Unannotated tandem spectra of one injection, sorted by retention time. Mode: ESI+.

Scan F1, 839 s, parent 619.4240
mz,intensity
578.4009,529
575.5827,588
567.5057,588
535.4587,529
473.3933,647
468.3988,529
467.3129,999
419.2987,559
383.3171,647
370.2439,823
345.2201,647
321.2021,941
234.1181,735
215.1472,529

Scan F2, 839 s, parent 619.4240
mz,intensity
619.4198,999
615.6029,139
602.5455,139
575.3632,154
560.5138,193
560.4776,154
506.3215,185
490.0816,139
474.3986,147
417.3426,154
349.2339,193
329.1847,147
325.1932,154
322.3210,170
237.1295,293
193.1165,170
163.0807,224
123.0814,147
123.0715,139
122.9256,409

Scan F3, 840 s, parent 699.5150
mz,intensity
686.1631,431
673.4385,999
585.4247,567
571.5095,431
553.3824,477
438.2863,454
434.8807,409
430.2934,409
378.3228,522
265.1383,409
257.1198,431
231.1919,772
228.1525,409
207.1521,409
105.0044,431

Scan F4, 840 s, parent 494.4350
mz,intensity
476.3749,37
453.3204,43
370.8874,41
367.2758,39
305.1321,35
301.1590,35
225.1678,173
224.1683,802
211.1530,158
210.1498,999
196.1675,43
183.1044,39
182.1572,49
155.1518,79
143.0757,43
142.0873,45
128.0709,112
125.0625,125
124.0814,95
124.0732,306
111.0489,45
110.0605,59
98.0998,57
96.0792,75
82.0815,37

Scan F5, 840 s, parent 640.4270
mz,intensity
628.8790,418
597.5217,442
595.3518,418
533.4644,535
495.4566,767
416.2603,511
414.3665,465
405.3340,557
355.2952,418
175.1297,418
128.0719,535
125.1320,418
109.1076,999

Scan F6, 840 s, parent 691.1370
mz,intensity
691.1329,999
656.5494,99
655.2697,51
651.4303,53
630.5313,60
589.4774,51
547.5210,75
529.4385,152
505.5103,43
491.3104,114
397.2933,43
352.2039,43
345.3448,60
227.0885,48
199.1299,89
116.1079,60

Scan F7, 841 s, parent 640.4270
mz,intensity
599.3987,333
597.9238,333
577.4403,758
549.5040,370
516.6877,370
412.3157,961
397.1240,370
312.1496,425
295.1944,462
283.2650,999
249.0696,333

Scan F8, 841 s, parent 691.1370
mz,intensity
691.1466,999
674.6196,58
673.5690,39
663.4304,41
663.3883,35
652.4075,70
631.5620,41
611.4573,78
570.4669,35
555.4973,37
532.4548,45
459.2966,56
430.2942,47
389.3417,37
359.0569,70
358.0670,39
276.1963,35
266.1818,43
263.1431,35
208.0957,49
155.1039,37
88.0757,49

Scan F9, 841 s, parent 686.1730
mz,intensity
658.3881,38
651.5156,33
645.5226,43
561.4800,35
440.3549,35
429.0790,32
410.3464,43
389.3006,33
372.1001,81
371.1016,145
371.0900,43
371.0705,33
356.0758,319
355.0730,999
354.7190,33
298.0923,48
297.0907,141
285.7517,32
282.0563,35
281.0527,175
281.0400,32
267.9965,32
259.0812,48
243.1360,35
219.1066,33
208.0347,47
123.0405,32
74.0471,32

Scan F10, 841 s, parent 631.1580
mz,intensity
585.4092,315
572.5146,421
572.4851,315
571.5372,350
557.4860,333
531.4420,315
502.6820,473
499.4481,350
473.4409,368
461.3377,315
417.7748,526
408.2656,894
391.2292,386
330.0474,456
272.9760,736
264.2521,386
243.1769,999
132.0922,315
127.1087,438

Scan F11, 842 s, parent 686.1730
mz,intensity
645.4598,43
631.4039,47
607.9675,56
583.5308,47
525.3044,47
499.1756,43
495.4330,41
493.2603,39
476.4032,39
458.2521,39
449.3501,47
429.0942,151
389.2354,39
372.1106,103
372.0945,118
371.1081,405
357.0766,214
356.0757,361
356.0586,156
355.0661,999
297.0790,187
282.0521,118
281.0540,56
279.1953,62
264.9239,41
223.0597,220
175.1045,39
167.0941,49

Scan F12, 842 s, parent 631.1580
mz,intensity
617.1500,233
614.5711,143
604.3415,135
603.2957,135
590.9764,188
572.5291,159
572.5056,541
571.5297,835
571.5047,999
561.8787,248
557.5438,158
543.5518,195
516.4714,135
497.4780,286
373.0986,135
353.1677,586
307.6876,188
193.1456,286
138.1002,331
133.0872,173
125.0952,188

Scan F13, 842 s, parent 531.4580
mz,intensity
520.9947,310
503.5081,534
474.3576,517
473.2974,999
470.8271,362
294.3513,327
277.1015,310
256.2682,431
219.0975,362
205.0881,362
113.0608,310
93.0668,310
81.0693,534

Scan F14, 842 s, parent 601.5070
mz,intensity
584.4130,514
567.3937,600
556.2691,542
543.4450,542
539.5322,999
518.9885,514
516.4528,514
476.1381,571
370.2716,571
317.1797,600
123.1124,514
113.0907,571

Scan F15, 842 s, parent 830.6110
mz,intensity
830.6132,999
790.0086,148
762.1262,58
706.5219,51
680.4284,58
644.4781,56
623.4999,48
584.5615,44
581.4431,87
558.5168,95
475.8124,51
445.2508,48
419.2758,48
408.2462,95
349.1597,48
181.1564,51

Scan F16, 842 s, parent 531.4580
mz,intensity
490.3050,474
426.1499,450
415.2344,500
357.2532,575
220.1803,999
191.1743,624

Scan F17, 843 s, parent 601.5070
mz,intensity
585.5204,590
584.4285,999
583.5106,303
557.5502,318
554.8400,273
510.4745,303
509.4805,409
487.4245,500
467.3983,394
415.2505,273
335.0747,273
284.1786,363
283.2554,394
283.0403,848
133.0864,273
89.0601,832

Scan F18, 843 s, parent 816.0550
mz,intensity
816.0646,999
802.5386,83
774.4995,136
755.5615,56
702.5316,74
679.4462,62
678.5419,68
662.4542,53
586.4286,71
570.0253,65
511.3879,53
295.1165,65
124.0874,53
87.0493,80

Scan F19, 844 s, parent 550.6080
mz,intensity
550.6109,999
495.2708,146
437.4001,128
437.3030,226
354.8711,110
302.1555,146
281.0508,244
236.2050,146
197.1489,128
129.0909,140

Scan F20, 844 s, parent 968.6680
mz,intensity
968.6597,999
844.1094,60
664.1741,78
639.4739,60
587.3699,52
545.5013,47
517.9138,47
499.2433,54
363.9093,72
344.1541,67
90.9676,78
64.9798,47

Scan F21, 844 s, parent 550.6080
mz,intensity
517.5121,999
490.4045,346
478.3119,403
467.2730,365
445.2305,384
399.2748,442
335.2224,634
298.3418,384
293.2067,653
270.2395,442
249.1539,384
248.1420,557
239.1508,519
223.0904,384
193.1940,346
181.1600,365
179.1389,480
177.1654,403
177.0491,500
121.0962,461
85.1012,346

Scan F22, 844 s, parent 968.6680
mz,intensity
968.6811,999
951.3600,104
904.1003,154
888.6777,86
820.6223,97
809.9088,72
486.3586,162
355.2599,86

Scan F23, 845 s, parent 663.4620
mz,intensity
627.4813,451
608.4052,807
607.4067,246
607.3727,999
590.5542,315
553.0326,246
549.2617,301
505.4092,246
495.4565,876
495.2609,301
449.2899,287
421.2761,301
393.6801,246
393.2364,246
384.3758,260
354.0597,274
243.2407,274
123.1132,260

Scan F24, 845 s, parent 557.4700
mz,intensity
539.5111,287
499.4499,274
494.3910,356
412.3829,356
371.2488,260
365.1255,493
280.0914,328
279.1533,260
274.0809,246
256.1728,356
249.2619,999
241.1783,301
165.1368,657
102.1352,260
83.0890,301

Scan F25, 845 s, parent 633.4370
mz,intensity
597.2287,617
585.5322,588
576.4579,882
452.1235,529
389.2703,794
317.2076,529
249.1729,705
237.1832,705
141.1676,999
111.1169,764
100.1060,529
89.0475,705

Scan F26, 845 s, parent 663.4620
mz,intensity
623.4046,176
608.3877,245
607.3866,176
603.5165,245
603.4743,245
602.4537,186
599.5833,196
584.5448,196
559.4921,372
552.3431,225
551.3322,451
549.4944,196
545.4822,176
517.4434,999
517.4036,323
483.0262,176
422.2736,754
421.2603,470
409.2077,176
297.1538,196
254.2931,196
237.1589,196
231.1579,196
169.0547,362
143.1047,304

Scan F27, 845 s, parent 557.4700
mz,intensity
541.2621,459
516.4426,999
499.4413,295
425.2649,311
372.2301,327
359.1860,327
295.1743,295
279.1095,327
121.1028,606
109.0976,295
75.1008,410

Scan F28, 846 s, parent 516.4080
mz,intensity
472.3998,703
456.0677,888
399.1093,740
362.2307,777
333.2295,666
279.2114,999
271.2025,666
247.1176,703
179.1477,888
127.0751,740
123.1172,740

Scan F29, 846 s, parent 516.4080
mz,intensity
516.4005,999
476.0039,230
459.2984,237
449.4101,129
425.8401,208
303.2085,172
263.0547,129
127.1129,144
123.1109,144

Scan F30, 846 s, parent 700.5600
mz,intensity
700.5527,805
684.6309,555
660.3578,527
655.5387,500
641.5167,555
634.9087,527
609.3749,500
599.5975,583
570.3675,583
560.9786,999
534.2859,555
459.3592,500
453.7742,805
415.3949,527
413.2980,555
374.3104,999
370.1221,500
363.2917,694
347.2682,500
223.1499,527
189.1671,916
153.0535,500
117.0940,750

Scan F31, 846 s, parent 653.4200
mz,intensity
607.3672,377
570.9522,377
517.5220,999
500.3675,471
492.4769,415
485.2116,377
453.2827,377
405.3849,415
385.3620,339
383.4131,415
291.2179,377
217.1184,358
157.1313,999

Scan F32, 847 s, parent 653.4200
mz,intensity
645.1912,585
637.3727,487
633.4399,999
590.5367,609
562.3821,512
427.3298,609
419.3702,463
416.3540,780
384.2437,560
343.3230,512
271.1728,487
261.1037,512
240.1369,560
231.2170,463
123.0496,463
109.1019,439

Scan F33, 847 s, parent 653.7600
mz,intensity
653.7645,999
642.0069,56
640.6525,44
636.5765,53
626.7970,58
619.4949,49
613.4202,51
607.3732,44
600.2241,44
587.3419,80
573.5318,51
555.2726,49
533.3937,211
452.4583,73
382.3730,51
377.3270,49
356.1415,46
355.3389,73
292.2081,119
142.1644,44

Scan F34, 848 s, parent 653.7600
mz,intensity
653.7529,999
612.4656,165
608.3754,148
607.3498,222
568.4878,272
562.3806,494
555.5261,206
453.4198,231
449.4397,198
423.3072,264
398.2862,189
351.2216,148
233.1571,148
181.1209,165
139.0799,181
128.0819,535

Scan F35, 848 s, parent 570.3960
mz,intensity
553.5229,190
516.2700,171
494.9190,190
451.2422,200
420.9608,276
372.2351,190
371.2306,999
284.1739,257
283.1776,181
177.1182,390
177.1064,171
175.1022,228
133.1056,409
133.0817,171
115.0768,247

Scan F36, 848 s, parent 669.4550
mz,intensity
669.4462,999
634.5049,96
633.4927,389
616.3484,142
606.4337,101
528.4527,96
481.3969,82
470.4393,96
405.4227,119
377.3493,92
371.0999,115
281.0542,197
122.1012,96
87.0442,87

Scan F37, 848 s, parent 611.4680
mz,intensity
583.5269,491
570.4871,613
443.4768,842
380.2420,368
373.3844,333
356.2910,473
347.1409,526
228.0801,456
142.9347,316
97.1030,526
83.0863,999

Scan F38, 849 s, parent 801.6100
mz,intensity
781.5174,310
780.5089,654
760.9397,448
759.5222,362
743.6183,327
739.5878,413
699.4791,310
639.6141,327
627.8001,517
497.7476,430
496.3283,517
495.4500,999
476.2990,740
367.1497,310
273.1840,362
213.1910,310

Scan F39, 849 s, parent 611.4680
mz,intensity
597.0229,434
596.7837,391
571.4166,413
540.4944,434
539.2468,478
530.9736,434
390.9514,391
379.2101,652
365.2521,391
347.2314,500
297.2979,999

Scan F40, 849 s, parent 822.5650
mz,intensity
822.5605,999
805.1655,59
777.6480,62
739.6320,62
738.5054,59
715.4319,77
650.4952,80
551.3733,74
526.4011,117
494.4684,65
350.1589,71
325.2217,77
321.2177,65
255.2499,59
244.2230,99
217.0736,68
123.1132,59
74.0981,74
71.0869,62
62.0256,55

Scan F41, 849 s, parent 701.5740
mz,intensity
701.5696,999
685.5735,52
683.5001,42
661.4960,42
657.0290,49
644.1586,47
641.5945,47
641.5411,94
588.4283,56
587.4980,59
569.4523,73
514.5079,42
489.4476,42
400.3008,47
258.2146,42

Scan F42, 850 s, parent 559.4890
mz,intensity
559.4964,999
542.4492,41
514.4739,84
514.3828,45
513.4098,54
504.7552,62
502.4901,48
502.4562,49
501.4778,125
501.4586,145
499.4463,54
491.2525,41
388.1808,43
388.1236,41
361.0596,51
256.1450,47
222.1477,39
157.1196,43
123.1216,62

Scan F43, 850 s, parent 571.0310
mz,intensity
554.2299,799
402.9499,799
372.2297,720
370.6854,920
286.2720,720
263.2030,720
178.1154,720
177.1139,999
134.0816,799
122.9580,999

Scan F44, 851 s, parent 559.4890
mz,intensity
518.9608,295
501.4756,393
501.4525,999
413.2517,295
394.2947,377
232.1305,344
175.1524,311
146.9944,295
133.0817,393
111.1132,327

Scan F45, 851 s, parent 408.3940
mz,intensity
408.3986,66
390.2638,53
368.3885,55
368.2196,53
367.2350,50
327.3460,55
326.3441,999
277.1181,53
221.1100,50
186.1834,63
185.1297,63
123.1146,69
116.1139,114

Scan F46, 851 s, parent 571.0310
mz,intensity
554.2188,676
530.4559,822
520.5466,529
513.4429,617
440.0326,588
372.2166,529
352.2355,970
327.2032,999
310.9290,617
297.1106,970
229.2142,735
187.1133,529
123.1109,764
89.0610,705

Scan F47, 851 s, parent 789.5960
mz,intensity
789.5842,999
778.3108,204
770.5187,258
753.5176,193
705.4813,215
694.6176,193
634.5533,290
569.2541,226
512.3864,226
474.2081,215
374.3090,193
265.1649,193
262.1732,215
224.1239,279
220.7911,258
101.0917,204

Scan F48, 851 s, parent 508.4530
mz,intensity
468.2338,37
468.2114,35
447.4612,37
445.3220,35
406.2527,34
317.2042,75
243.2491,76
240.2247,34
239.1895,134
238.1942,91
238.1830,278
238.1696,95
238.1490,34
223.1846,52
211.1982,34
156.1004,226
139.0921,35
139.0716,155
138.0937,999
138.0863,221
110.1003,173
110.0922,35
109.1019,34
100.1155,226
67.0556,47

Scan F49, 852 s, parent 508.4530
mz,intensity
463.2136,71
419.3228,43
408.1841,69
400.9899,39
357.1387,45
295.1451,39
253.2661,45
239.1735,41
238.1847,684
219.1006,39
210.1825,37
186.0644,37
177.1129,39
162.1312,37
157.1077,65
156.0995,212
140.0783,47
139.1024,77
139.0776,39
138.0912,999
119.0876,43
111.0990,53
100.1106,108
93.0708,37
93.0645,59
71.0453,55
69.0677,49

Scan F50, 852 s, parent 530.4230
mz,intensity
524.8125,562
513.3162,593
512.4833,718
485.4178,999
460.4563,812
361.1212,687
316.2606,874
295.1733,593
263.1587,593
161.1211,718
150.0098,967
147.0813,718

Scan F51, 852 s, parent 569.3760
mz,intensity
569.3812,421
552.3999,999
541.3918,211
534.4265,202
534.3907,238
515.3856,174
484.2929,183
454.3318,202
447.2985,183
398.7087,229
371.2279,165
261.0355,174
227.2026,403
222.1437,312
150.0884,220
139.9621,174
89.0533,183

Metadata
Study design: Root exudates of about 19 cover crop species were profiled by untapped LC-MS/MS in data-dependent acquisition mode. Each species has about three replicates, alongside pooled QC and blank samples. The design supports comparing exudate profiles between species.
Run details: run type: blank
Dataset: CoverCrop RootExudates LCMS/MS DDA
MassIVE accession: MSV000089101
